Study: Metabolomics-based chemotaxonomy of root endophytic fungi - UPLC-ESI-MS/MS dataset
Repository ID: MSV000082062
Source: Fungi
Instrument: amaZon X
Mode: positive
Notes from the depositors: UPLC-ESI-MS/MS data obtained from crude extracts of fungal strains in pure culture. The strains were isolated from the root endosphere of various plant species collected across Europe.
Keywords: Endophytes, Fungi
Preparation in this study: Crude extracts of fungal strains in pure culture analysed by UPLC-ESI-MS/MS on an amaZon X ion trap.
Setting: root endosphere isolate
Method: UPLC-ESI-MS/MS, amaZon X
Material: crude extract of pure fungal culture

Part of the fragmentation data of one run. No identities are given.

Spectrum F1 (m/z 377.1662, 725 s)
195.051 15
210.110 17
223.070 32
249.085 100
250.080 39
251.093 91
277.138 32
291.165 21
293.144 36
348.261 75

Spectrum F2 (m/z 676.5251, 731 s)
218.032 15
336.096 93
337.104 16
350.111 47
449.243 13
463.178 30
549.242 39
550.195 12
563.240 100
564.216 23

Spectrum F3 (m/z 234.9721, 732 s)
147.059 18
157.065 36
159.044 100
175.057 51
176.050 29
185.031 29
189.047 69
191.118 66
203.028 58
207.067 21

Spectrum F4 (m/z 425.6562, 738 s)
170.049 29
281.105 17
283.129 22
301.145 18
391.213 25
393.177 59
406.269 23
407.260 100
408.275 58
409.196 55

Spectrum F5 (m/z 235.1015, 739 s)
147.027 25
157.024 27
159.081 100
175.044 44
176.043 24
185.054 32
189.097 71
191.068 77
203.033 69
207.041 25

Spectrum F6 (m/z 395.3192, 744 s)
241.100 20
251.073 38
269.165 39
283.193 14
293.167 31
307.202 23
311.176 100
312.137 20
377.223 87
378.256 28

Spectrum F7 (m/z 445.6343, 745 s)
257.143 9
285.140 10
317.166 10
381.222 11
383.235 10
385.254 11
409.285 19
417.113 8
427.248 100
428.230 23

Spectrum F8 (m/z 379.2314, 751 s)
145.022 25
159.104 25
199.095 25
213.126 18
239.139 19
253.139 89
255.180 17
295.196 64
309.173 100
310.200 17

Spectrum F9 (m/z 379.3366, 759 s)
145.072 42
159.058 25
199.046 40
213.115 29
251.106 51
253.137 100
293.155 68
295.174 75
307.124 22
309.159 90

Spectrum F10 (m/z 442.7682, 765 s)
186.141 100
187.167 11
282.231 10
300.202 38
301.234 5
315.116 3
406.313 3
409.237 3
424.384 10
425.291 6

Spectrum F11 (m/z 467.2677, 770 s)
338.141 5
355.042 4
356.205 4
423.193 5
425.215 4
435.289 4
447.227 100
448.197 36
449.244 36
450.238 13

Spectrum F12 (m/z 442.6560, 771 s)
186.154 10
281.077 7
283.110 11
285.083 6
407.231 26
409.274 100
410.221 29
423.265 13
424.261 82
425.216 43
